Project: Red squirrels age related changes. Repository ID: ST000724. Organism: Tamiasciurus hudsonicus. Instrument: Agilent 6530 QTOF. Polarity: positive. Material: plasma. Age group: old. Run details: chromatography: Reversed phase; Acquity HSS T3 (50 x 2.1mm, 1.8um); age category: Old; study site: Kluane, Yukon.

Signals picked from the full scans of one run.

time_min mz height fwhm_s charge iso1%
4.66 246.170 2.3e4 6 1 17
4.92 381.106 3.9e4 8 1 24
4.93 180.066 6.3e5 8 1 10
4.93 202.048 5.6e5 9 1 9
4.93 105.034 1.6e5 8 - -
4.93 576.129 2.6e4 7 1 30
5.06 227.125 3.3e4 5 1 13
5.14 275.139 2.4e4 5 1 19
5.22 125.986 2.7e4 71 - -
5.36 263.127 4.8e4 5 1 18
5.36 261.133 2.3e4 5 1 25
5.39 227.135 4.6e4 5 1 14
5.45 142.168 2.8e4 5 1 12
5.46 121.051 1.0e6 10 1 7
5.46 139.062 9.7e5 10 1 8
5.76 194.084 9.4e4 7 1 12
5.76 216.066 7.0e4 7 1 12
5.77 76.042 2.4e4 7 1 3
5.89 183.065 3.2e4 5 1 8
6.50 160.134 1.3e5 5 1 9
6.50 114.128 3.3e4 5 1 8
6.61 251.104 4.7e4 7 1 16
6.79 197.116 1.5e5 5 1 10
7.53 211.130 2.5e4 5 1 14
7.56 209.115 2.2e4 5 1 13
7.90 239.090 4.3e4 6 1 12
7.91 227.089 4.7e4 5 1 10
8.10 247.108 2.7e4 6 1 15
8.46 197.079 7.1e4 6 1 9
8.46 157.086 3.0e4 6 1 9
8.49 212.032 2.3e4 11 - -
8.66 329.140 6.7e5 6 1 21
8.66 715.274 4.5e5 5 1 42
8.66 283.134 3.6e5 5 1 20
8.66 311.129 3.0e5 6 1 21
8.66 369.132 2.0e5 6 1 20
8.66 285.149 1.8e5 6 1 18
8.66 267.139 1.1e5 6 1 21
8.66 343.155 5.4e4 6 1 23
8.66 712.263 4.6e4 5 2 85
